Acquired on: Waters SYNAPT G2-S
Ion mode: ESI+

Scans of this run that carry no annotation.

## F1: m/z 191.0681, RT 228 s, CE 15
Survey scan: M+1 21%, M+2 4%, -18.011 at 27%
69.036 40%
78.983 23%
79.053 30%
82.073 28%
93.000 32%
101.003 35%
103.021 91%
113.043 21%
117.000 100%
117.034 46%
119.014 34%
121.009 28%
132.045 20%
133.031 22%
149.001 28%
150.990 23%
152.118 64%
154.003 22%
159.039 30%
159.044 97%
160.047 53%
189.165 21%

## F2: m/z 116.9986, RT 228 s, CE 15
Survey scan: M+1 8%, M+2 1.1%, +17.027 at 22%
52.615 100%
53.552 60%
61.759 60%
62.326 76%
116.997 100%

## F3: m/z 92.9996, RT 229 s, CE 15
51.524 100%

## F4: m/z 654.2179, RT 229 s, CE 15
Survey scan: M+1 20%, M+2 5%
52.068 34%
61.952 38%
78.956 34%
156.857 34%
157.025 100%
159.045 47%
165.124 37%
177.057 38%
200.220 33%
221.976 39%
434.441 41%
437.247 34%
493.013 36%
497.475 41%
556.282 40%
573.156 54%
576.728 47%
576.828 53%
597.288 37%
612.973 61%
635.491 37%
637.351 51%

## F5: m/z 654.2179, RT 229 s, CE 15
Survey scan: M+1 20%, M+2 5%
121.102 38%
151.878 18%
159.043 100%
161.040 25%
177.052 63%
235.053 21%
240.072 34%
249.012 21%
314.148 18%
328.997 29%
335.091 19%
349.098 24%
368.716 38%
380.220 32%
413.912 35%
498.245 34%
514.118 21%
549.228 28%
570.970 26%
584.846 21%
636.847 50%
639.343 20%

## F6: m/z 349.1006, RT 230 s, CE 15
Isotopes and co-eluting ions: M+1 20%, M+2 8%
68.978 20%
79.053 26%
104.946 23%
122.954 75%
138.949 81%
156.958 47%
162.986 77%
163.983 21%
164.963 29%
174.981 22%
178.978 35%
182.986 28%
186.197 19%
188.997 23%
190.978 38%
200.997 54%
219.008 100%
248.274 59%
261.054 84%
262.054 21%
315.143 22%
334.922 24%

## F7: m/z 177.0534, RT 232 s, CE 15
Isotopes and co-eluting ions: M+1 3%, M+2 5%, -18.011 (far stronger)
62.991 15%
69.031 10%
78.985 26%
87.023 13%
87.027 11%
97.010 20%
97.993 10%
103.020 46%
104.999 37%
106.994 7%
111.024 11%
113.005 13%
115.022 58%
116.999 29%
117.035 7%
129.034 10%
131.015 100%
135.009 61%
136.009 26%
141.033 9%
151.069 14%
159.046 22%

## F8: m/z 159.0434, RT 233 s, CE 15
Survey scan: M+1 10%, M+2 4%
51.940 37%
60.969 50%
64.941 63%
64.967 60%
73.051 34%
77.008 79%
80.992 46%
84.869 61%
93.001 35%
99.998 34%
103.018 83%
103.023 42%
112.043 50%
115.019 75%
116.039 39%
120.021 57%
127.020 38%
142.035 62%
145.081 48%
154.947 65%
159.042 37%
159.047 100%

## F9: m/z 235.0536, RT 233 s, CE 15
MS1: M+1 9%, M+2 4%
97.011 23%
108.078 13%
120.940 13%
138.101 21%
138.948 100%
148.972 12%
150.098 14%
152.086 20%
154.049 49%
156.960 90%
174.014 16%
176.964 12%
184.072 14%
186.052 13%
192.009 31%
195.158 37%
196.174 16%
200.907 20%
207.043 13%
208.157 20%
221.011 26%
235.052 18%

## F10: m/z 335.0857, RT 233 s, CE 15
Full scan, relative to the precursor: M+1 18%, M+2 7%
79.054 10%
104.944 7%
122.954 27%
131.012 11%
136.969 7%
138.948 100%
139.948 16%
140.964 8%
156.957 24%
156.961 16%
159.044 27%
162.986 20%
164.963 30%
190.977 17%
194.972 17%
200.999 24%
202.977 11%
219.009 52%
220.008 19%
220.986 7%
261.053 60%
262.056 10%

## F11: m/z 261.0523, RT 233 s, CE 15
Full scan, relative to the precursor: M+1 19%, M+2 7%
79.054 29%
80.049 28%
104.944 43%
120.976 21%
122.955 100%
125.070 32%
129.035 30%
130.958 37%
135.006 24%
137.969 21%
138.950 95%
139.950 30%
140.963 39%
143.079 36%
156.958 31%
162.985 86%
190.977 37%
190.997 20%
200.257 22%
209.001 20%
219.008 37%
246.127 22%

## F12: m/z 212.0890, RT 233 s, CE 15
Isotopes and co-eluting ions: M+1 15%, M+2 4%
68.049 57%
78.986 27%
98.072 22%
104.947 24%
111.967 24%
114.103 51%
122.953 55%
122.989 71%
124.099 68%
125.091 100%
138.100 20%
138.948 34%
140.964 29%
141.990 30%
145.076 59%
152.963 33%
153.099 25%
156.963 78%
169.098 77%
170.970 20%
176.067 51%
193.051 28%

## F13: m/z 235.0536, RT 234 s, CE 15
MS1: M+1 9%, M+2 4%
78.983 48%
95.062 17%
109.072 19%
122.952 34%
138.948 100%
138.988 29%
140.945 16%
150.108 42%
156.954 21%
159.043 17%
164.965 16%
177.002 28%
194.122 27%
235.056 77%

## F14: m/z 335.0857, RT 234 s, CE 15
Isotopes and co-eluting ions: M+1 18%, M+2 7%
78.985 6%
79.055 7%
122.954 29%
138.948 100%
139.948 9%
146.953 9%
148.970 6%
156.959 26%
159.045 14%
162.984 16%
164.964 14%
176.999 7%
180.992 8%
190.978 13%
194.973 8%
200.998 21%
202.976 7%
219.008 35%
220.007 6%
220.985 7%
261.053 47%
262.056 7%

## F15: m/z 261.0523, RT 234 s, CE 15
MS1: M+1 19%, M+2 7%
78.987 38%
104.945 36%
105.085 31%
120.074 22%
122.954 84%
138.944 22%
138.949 100%
140.945 30%
140.966 35%
144.974 24%
146.988 32%
155.128 27%
162.983 31%
190.976 93%
195.007 27%
202.972 20%
203.015 31%
204.006 28%
219.012 30%
229.099 21%
234.068 40%
255.227 18%

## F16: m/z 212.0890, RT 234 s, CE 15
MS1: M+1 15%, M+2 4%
78.983 100%
83.063 41%
84.081 45%
122.953 55%
123.008 47%
123.959 49%
125.094 24%
126.101 38%
131.047 24%
137.078 27%
140.963 62%
141.966 41%
152.963 28%
155.045 33%
156.959 25%
157.995 55%
166.132 23%
170.976 53%
184.084 23%
195.150 35%
197.078 21%

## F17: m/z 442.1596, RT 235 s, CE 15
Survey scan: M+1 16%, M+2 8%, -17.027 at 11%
57.089 31%
73.878 77%
99.003 35%
133.109 49%
135.900 45%
159.040 100%
160.048 40%
184.980 43%
220.220 44%
222.946 32%
238.956 38%
266.708 48%
311.259 35%
348.936 32%
362.968 35%
365.421 34%
372.658 45%
374.665 42%
381.120 40%
382.870 30%
414.081 35%
435.332 31%

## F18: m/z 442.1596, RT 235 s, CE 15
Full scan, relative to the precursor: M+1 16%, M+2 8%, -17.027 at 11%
78.984 32%
79.056 15%
95.936 14%
135.008 23%
159.044 100%
160.045 19%
161.036 22%
161.046 10%
170.839 13%
173.204 22%
177.052 30%
191.063 11%
191.067 14%
203.088 9%
215.000 11%
289.256 11%
309.724 11%
316.216 13%
380.421 17%
383.964 10%
425.114 10%
437.047 17%

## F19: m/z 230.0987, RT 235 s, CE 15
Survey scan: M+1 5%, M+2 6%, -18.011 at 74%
52.913 47%
60.034 29%
66.998 41%
75.035 33%
82.988 40%
94.902 41%
105.934 35%
113.001 38%
118.980 30%
132.956 53%
134.179 69%
135.989 58%
145.098 31%
159.044 100%
159.864 31%
164.897 39%
164.984 31%
168.997 49%
177.954 31%
181.120 34%
225.268 34%
230.099 31%

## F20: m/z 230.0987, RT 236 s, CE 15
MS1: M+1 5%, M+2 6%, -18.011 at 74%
89.005 33%
95.062 48%
97.075 26%
106.961 34%
116.999 54%
126.074 22%
126.107 21%
133.025 21%
134.988 33%
135.008 22%
138.947 18%
138.983 20%
138.988 30%
141.020 28%
144.044 21%
145.024 22%
149.095 23%
159.047 45%
183.023 33%
212.112 38%
212.151 100%
213.130 32%

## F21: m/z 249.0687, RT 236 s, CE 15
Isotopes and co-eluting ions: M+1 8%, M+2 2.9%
52.034 54%
57.945 66%
60.985 53%
63.884 100%
71.014 51%
75.040 64%
77.081 90%
79.030 55%
113.964 100%
114.009 54%
127.921 55%
138.945 54%
140.964 86%
145.187 58%
157.181 77%
176.056 51%
191.173 50%
219.759 50%
221.177 58%
232.270 66%
243.238 54%
249.067 86%

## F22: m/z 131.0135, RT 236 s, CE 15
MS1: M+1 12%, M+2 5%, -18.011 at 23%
62.989 100%
63.075 82%
78.986 35%
79.976 37%
92.056 89%
107.113 61%
122.981 68%

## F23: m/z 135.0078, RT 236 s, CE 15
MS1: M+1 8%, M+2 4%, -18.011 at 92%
68.054 89%
101.597 68%
104.998 100%

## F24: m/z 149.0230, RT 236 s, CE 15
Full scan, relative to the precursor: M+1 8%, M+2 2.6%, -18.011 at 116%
77.005 100%
93.000 36%
107.058 29%
119.017 24%
119.059 18%
120.995 23%
135.977 20%
139.021 24%
149.023 60%

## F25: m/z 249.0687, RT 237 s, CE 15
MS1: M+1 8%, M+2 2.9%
78.984 33%
104.942 31%
121.087 78%
127.059 20%
138.099 32%
144.098 26%
156.955 18%
165.962 26%
167.123 15%
180.070 18%
186.979 49%
191.087 18%
213.062 20%
249.067 100%

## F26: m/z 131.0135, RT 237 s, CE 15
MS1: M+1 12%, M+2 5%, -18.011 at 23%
55.892 82%
92.039 100%
98.306 100%
111.135 90%
111.235 43%

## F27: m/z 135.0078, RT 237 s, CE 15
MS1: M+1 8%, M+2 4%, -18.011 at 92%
93.042 100%

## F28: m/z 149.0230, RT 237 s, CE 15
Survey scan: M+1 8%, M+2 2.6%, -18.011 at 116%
62.991 83%
93.000 46%
101.003 37%
132.099 100%

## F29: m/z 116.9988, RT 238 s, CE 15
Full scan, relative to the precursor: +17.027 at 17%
50.998 65%
53.052 56%
56.024 33%
57.949 44%
63.034 43%
67.067 71%
68.042 53%
72.923 38%
76.075 50%
76.988 53%
77.990 44%
78.946 32%
80.074 91%
82.117 35%
83.104 94%
85.120 32%
89.002 82%
90.113 54%
91.005 100%
91.127 46%
112.137 44%
113.099 59%

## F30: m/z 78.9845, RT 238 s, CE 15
69.334 100%

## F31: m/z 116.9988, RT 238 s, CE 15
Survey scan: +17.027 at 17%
116.996 100%

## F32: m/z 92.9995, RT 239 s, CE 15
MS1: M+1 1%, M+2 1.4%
86.728 100%

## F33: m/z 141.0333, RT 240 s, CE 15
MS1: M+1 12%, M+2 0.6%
56.149 23%
61.304 100%
91.817 45%
105.033 20%
106.581 31%
111.284 31%
132.832 41%

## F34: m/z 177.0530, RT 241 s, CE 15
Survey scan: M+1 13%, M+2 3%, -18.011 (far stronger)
61.923 27%
64.985 14%
69.034 18%
74.008 10%
78.984 94%
87.025 19%
104.998 19%
110.017 100%
113.005 19%
115.018 27%
117.000 72%
118.001 17%
129.034 27%
131.009 14%
131.016 23%
131.052 20%
132.017 18%
135.009 11%
136.098 11%
141.037 17%
142.034 11%
159.045 52%

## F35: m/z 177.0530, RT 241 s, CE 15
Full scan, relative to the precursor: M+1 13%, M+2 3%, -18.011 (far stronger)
57.034 15%
62.992 29%
77.004 15%
78.985 46%
81.069 21%
89.005 13%
101.003 21%
103.017 18%
105.001 13%
111.026 26%
113.001 19%
115.020 37%
117.000 72%
122.984 22%
123.023 15%
131.014 17%
131.052 28%
132.053 19%
135.008 71%
141.036 31%
159.045 100%
174.018 13%

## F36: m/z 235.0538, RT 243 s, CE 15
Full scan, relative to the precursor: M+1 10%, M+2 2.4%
94.953 17%
103.021 23%
104.944 44%
106.070 15%
120.939 14%
121.895 14%
122.954 41%
135.005 27%
138.946 41%
138.952 41%
139.017 14%
139.104 14%
139.948 14%
150.099 14%
156.962 67%
162.984 14%
178.059 21%
179.156 15%
194.971 14%
216.989 21%
221.076 18%
235.056 100%

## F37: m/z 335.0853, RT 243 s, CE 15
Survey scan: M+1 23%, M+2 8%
78.985 8%
79.054 15%
122.954 37%
138.948 100%
139.948 15%
140.966 14%
141.033 8%
156.958 27%
158.954 8%
159.043 12%
162.984 28%
164.965 19%
176.964 8%
177.000 10%
182.989 8%
190.977 20%
200.998 16%
202.976 14%
219.006 50%
220.011 9%
220.985 14%
261.052 58%

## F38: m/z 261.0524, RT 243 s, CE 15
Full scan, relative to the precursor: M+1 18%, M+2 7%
66.946 11%
78.984 21%
122.955 100%
123.955 20%
126.994 15%
132.992 12%
138.950 21%
140.964 19%
141.098 20%
147.991 20%
156.962 18%
162.985 54%
163.086 14%
163.983 16%
164.983 15%
173.971 11%
177.002 15%
198.982 13%
200.996 16%
201.996 11%
223.122 11%
245.083 11%

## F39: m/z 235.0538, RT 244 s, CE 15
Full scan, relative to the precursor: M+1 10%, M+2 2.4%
78.985 52%
79.053 22%
93.976 29%
100.073 20%
112.096 100%
114.050 47%
119.015 46%
135.007 21%
137.982 32%
138.950 86%
139.953 31%
140.981 19%
156.959 20%
158.984 24%
164.964 42%
194.974 73%
203.081 20%
217.045 42%
219.008 26%
220.005 22%
220.998 31%
235.051 89%

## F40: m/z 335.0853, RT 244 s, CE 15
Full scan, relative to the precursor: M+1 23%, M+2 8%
78.986 8%
81.069 13%
122.954 41%
124.951 9%
138.949 100%
139.947 15%
140.946 9%
140.965 11%
156.958 28%
159.044 23%
162.985 26%
164.964 28%
174.982 8%
177.000 8%
190.976 20%
194.973 19%
200.998 20%
202.978 9%
216.993 8%
219.008 63%
220.010 8%
261.054 51%

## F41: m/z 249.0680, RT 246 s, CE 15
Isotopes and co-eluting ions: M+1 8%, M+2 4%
50.017 71%
52.050 71%
85.075 73%
89.100 78%
89.867 64%
96.113 47%
111.046 91%
122.954 100%
124.874 77%
127.028 49%
133.829 57%
146.092 45%
158.092 45%
163.073 50%
165.141 43%
170.940 77%
178.094 53%
183.168 44%
216.025 51%
226.757 50%
226.950 59%
234.275 63%

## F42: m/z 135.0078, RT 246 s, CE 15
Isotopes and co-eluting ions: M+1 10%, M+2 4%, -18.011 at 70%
62.989 100%
109.799 91%
129.073 56%

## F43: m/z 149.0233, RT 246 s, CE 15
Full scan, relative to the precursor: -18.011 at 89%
69.031 100%
77.003 47%
92.999 100%
94.078 50%
104.999 44%
112.009 66%
120.007 47%
127.106 94%
131.012 91%
132.988 56%
135.090 75%
139.173 52%

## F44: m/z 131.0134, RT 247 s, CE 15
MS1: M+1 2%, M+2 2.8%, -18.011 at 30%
62.987 3%
62.991 20%
77.935 100%
79.029 6%
131.013 10%

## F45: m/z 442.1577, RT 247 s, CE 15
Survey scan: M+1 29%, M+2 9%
77.007 10%
79.055 11%
95.081 13%
97.008 17%
102.972 8%
117.000 12%
138.951 8%
141.032 17%
159.043 100%
159.050 13%
161.039 8%
177.124 8%
226.885 8%
249.067 23%
256.230 18%
260.984 7%
267.114 13%
317.003 23%
372.061 11%
410.761 15%
424.206 18%
429.133 10%

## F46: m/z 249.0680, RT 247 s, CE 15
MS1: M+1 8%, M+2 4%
85.010 30%
124.950 26%
127.061 30%
140.943 14%
140.963 14%
141.034 15%
150.099 19%
152.011 24%
156.961 20%
176.137 29%
180.956 34%
249.065 100%

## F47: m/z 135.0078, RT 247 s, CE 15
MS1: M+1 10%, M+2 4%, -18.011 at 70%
62.990 100%

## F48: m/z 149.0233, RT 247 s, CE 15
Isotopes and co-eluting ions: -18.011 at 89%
77.007 100%
88.077 18%
93.000 32%
94.998 25%
109.016 20%

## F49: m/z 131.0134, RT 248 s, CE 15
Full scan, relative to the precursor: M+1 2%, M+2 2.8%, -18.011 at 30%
62.989 47%
78.984 44%
93.000 97%
103.084 88%
104.998 62%
131.012 100%

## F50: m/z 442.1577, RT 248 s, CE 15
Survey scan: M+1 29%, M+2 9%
78.987 100%
86.060 29%
108.078 20%
116.997 20%
133.029 35%
137.006 15%
159.040 90%
159.044 61%
159.077 23%
161.041 62%
177.054 29%
179.053 29%
198.092 23%
209.123 44%
238.098 15%
241.921 19%
249.971 18%
261.052 24%
311.284 15%
405.892 19%
412.156 22%
430.404 15%

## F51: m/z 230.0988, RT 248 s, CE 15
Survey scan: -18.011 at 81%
78.985 42%
86.059 52%
100.074 44%
105.046 23%
122.933 42%
127.085 23%
129.030 21%
131.018 50%
131.059 42%
134.998 38%
138.984 47%
138.990 21%
139.030 67%
140.983 39%
147.011 23%
153.015 23%
159.037 61%
159.045 100%
160.042 30%
166.048 30%
183.004 26%
214.051 41%

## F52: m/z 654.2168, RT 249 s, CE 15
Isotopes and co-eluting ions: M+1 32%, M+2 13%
79.055 14%
135.008 16%
159.036 15%
159.044 100%
159.116 18%
159.180 18%
160.046 15%
177.054 49%
178.056 38%
180.057 30%
189.162 10%
326.162 35%
335.090 17%
336.914 16%
341.285 22%
429.104 13%
466.365 12%
469.404 25%
513.510 12%
593.012 37%
636.819 11%
639.337 14%

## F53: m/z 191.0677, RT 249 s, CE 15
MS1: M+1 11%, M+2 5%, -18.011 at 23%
62.989 32%
71.050 45%
77.004 100%
78.985 22%
86.988 53%
93.000 48%
100.096 24%
101.005 29%
102.005 45%
113.003 33%
116.024 39%
125.093 48%
129.036 25%
131.015 41%
133.028 99%
135.002 92%
138.944 32%
141.034 27%
149.025 31%
159.043 68%
173.099 33%
176.076 43%

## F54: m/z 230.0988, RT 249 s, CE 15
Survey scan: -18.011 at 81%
70.067 13%
87.091 18%
90.967 11%
104.998 11%
117.033 14%
124.833 15%
127.084 30%
129.033 27%
131.015 13%
131.903 13%
138.986 24%
150.087 27%
157.995 18%
159.043 100%
165.105 36%
173.058 12%
185.047 23%
191.035 21%
191.126 27%
195.051 15%
198.076 19%
215.088 23%

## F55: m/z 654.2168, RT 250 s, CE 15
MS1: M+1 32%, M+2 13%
80.982 17%
109.099 17%
115.015 34%
137.006 28%
159.043 100%
160.041 14%
160.046 60%
161.113 34%
177.048 46%
219.008 27%
235.834 29%
297.107 38%
311.285 26%
335.083 25%
338.084 41%
391.039 16%
411.332 28%
608.015 51%
610.404 24%
635.432 31%
636.290 17%

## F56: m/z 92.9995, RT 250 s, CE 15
51.897 21%
56.967 28%
58.036 26%
58.934 26%
58.975 22%
60.082 25%
62.966 55%
68.912 27%
71.965 42%
72.940 100%
73.887 19%
75.881 49%
79.000 38%
87.975 60%
88.078 47%
88.869 74%
89.938 53%

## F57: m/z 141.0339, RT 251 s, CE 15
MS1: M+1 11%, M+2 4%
96.968 53%
98.279 100%
99.782 41%
125.102 71%

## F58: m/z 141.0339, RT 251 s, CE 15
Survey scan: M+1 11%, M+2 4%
115.017 51%
128.118 100%

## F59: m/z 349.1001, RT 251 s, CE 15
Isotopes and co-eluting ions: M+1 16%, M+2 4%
81.069 26%
98.957 13%
122.954 47%
131.976 14%
135.071 11%
138.949 65%
146.190 20%
146.953 43%
156.958 26%
162.984 65%
163.804 13%
163.981 24%
164.965 38%
173.887 12%
200.999 36%
201.999 13%
219.006 86%
220.012 16%
244.880 15%
261.053 100%
262.056 20%
342.319 15%

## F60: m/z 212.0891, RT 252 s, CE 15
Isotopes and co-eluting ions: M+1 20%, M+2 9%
78.982 100%
85.076 50%
97.075 31%
98.077 40%
101.107 46%
114.009 31%
122.955 90%
124.084 54%
135.011 31%
140.944 33%
140.968 52%
141.961 40%
151.971 92%
159.043 36%
166.845 31%
168.066 62%
170.971 31%
172.068 38%
177.000 56%
183.007 40%
197.766 36%
205.913 31%
